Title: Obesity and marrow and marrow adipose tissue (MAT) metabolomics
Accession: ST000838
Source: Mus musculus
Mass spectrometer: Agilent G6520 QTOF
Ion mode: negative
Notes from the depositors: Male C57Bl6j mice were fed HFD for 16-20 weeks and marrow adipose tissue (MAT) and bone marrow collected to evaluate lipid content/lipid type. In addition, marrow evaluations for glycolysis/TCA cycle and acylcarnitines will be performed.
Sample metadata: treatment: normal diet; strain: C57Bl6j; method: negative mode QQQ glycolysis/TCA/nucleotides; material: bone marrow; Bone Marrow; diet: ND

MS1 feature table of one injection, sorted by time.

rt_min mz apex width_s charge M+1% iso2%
2.01 625.552 1.5e3 8 - - -
2.01 269.247 1.5e3 11 - - -
2.01 331.267 1.4e3 8 - - -
2.01 483.245 1.3e3 10 - - -
2.01 797.648 1.3e3 4 - - -
2.01 371.189 1.3e3 10 - - -
2.01 292.075 1.3e3 9 - - -
2.01 689.530 1.3e3 10 - - -
2.01 582.512 1.3e3 7 - - -
2.01 523.288 1.2e3 14 - - -
2.01 477.286 1.1e3 11 - - -
2.03 580.354 5.5e3 18 - - -
2.03 726.552 5.2e3 11 - - -
2.03 113.061 4.9e3 16 - - -
2.03 165.043 4.6e3 16 - - -
2.03 108.998 4.3e3 13 - - -
2.03 437.276 4.3e3 12 - - -
2.03 577.346 3.7e3 26 - - -
2.03 540.367 3.2e3 23 - - -
2.03 297.051 3.2e3 13 - - -
2.03 551.329 2.7e3 26 - - -
2.03 343.323 2.6e3 9 - - -
2.03 581.350 2.5e3 10 - - -
2.03 890.591 2.5e3 9 1 66 -
2.03 647.465 2.3e3 12 - - -
2.03 599.512 2.0e3 11 - - -
2.03 839.561 1.9e3 11 - - -
2.03 181.077 1.8e3 15 - - -
2.03 362.274 1.5e3 7 - - -
2.03 447.239 1.5e3 12 - - -
2.03 605.343 1.4e3 12 - - -
2.03 568.385 1.3e3 18 - - -
2.03 545.312 1.2e3 15 - - -
2.03 661.488 1.2e3 7 - - -
2.03 546.454 1.1e3 12 - - -
2.03 504.307 1.1e3 13 - - -
2.05 223.031 5.5e3 18 1 24 -
2.05 355.175 3.0e3 11 - - -
2.05 205.161 2.7e3 11 - - -
2.05 373.196 2.1e3 15 - - -
